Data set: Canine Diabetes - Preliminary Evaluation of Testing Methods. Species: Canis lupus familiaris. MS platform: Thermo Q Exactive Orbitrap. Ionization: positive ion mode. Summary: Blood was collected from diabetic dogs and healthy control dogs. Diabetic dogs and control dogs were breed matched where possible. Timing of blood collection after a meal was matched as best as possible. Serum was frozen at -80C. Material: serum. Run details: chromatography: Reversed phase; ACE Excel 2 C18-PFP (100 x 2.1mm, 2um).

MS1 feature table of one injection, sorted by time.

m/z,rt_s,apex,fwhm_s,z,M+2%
126.1025,969,2.7e5,1,-,-
122.0710,969,3.0e5,1,-,-
92.5031,969,2.9e5,2,-,-
70.9909,969,1.9e5,3,-,-
81.5204,969,1.9e5,2,-,-
85.0760,970,1.0e6,2,-,-
813.6173,971,3.0e5,132,-,-
91.0083,971,3.7e5,1,-,-
92.5031,972,2.8e5,2,-,-
89.0081,972,4.1e5,3,-,-
85.0759,972,1.2e6,1,-,-
103.0502,972,2.7e5,121,-,-
91.0082,972,3.7e5,1,-,-
89.5066,972,3.7e5,1,-,-
281.2467,973,9.2e5,3,1,-
780.5506,973,1.2e6,7,1,-
810.5953,973,1.0e6,119,1,-
830.5639,973,7.4e5,4,-,-
805.5531,973,4.1e5,5,-,-
828.5496,973,8.8e5,5,-,-
128.1180,973,3.5e5,1,-,-
263.2361,973,3.2e5,3,1,-
103.0864,973,3.1e5,1,-,-
110.9878,973,2.8e5,8,-,-
126.1025,973,2.5e5,1,-,-
87.0916,973,2.3e5,1,-,-
81.5203,973,2.1e5,5,-,-
85.0759,973,1.4e6,2,1,-
113.0705,973,4.9e5,1,-,-
804.5494,974,7.3e5,4,-,-
832.5824,974,4.5e5,44,-,-
829.5530,974,4.6e5,5,-,-
89.5065,974,3.7e5,1,-,-
831.5686,974,3.4e5,5,-,-
834.5966,974,3.4e5,16,-,-
74.0600,974,3.3e5,9,-,-
92.5031,974,2.8e5,3,-,-
833.5861,975,2.5e5,33,-,-
91.0084,975,3.9e5,3,-,-
282.2783,977,1.2e6,5,-,-
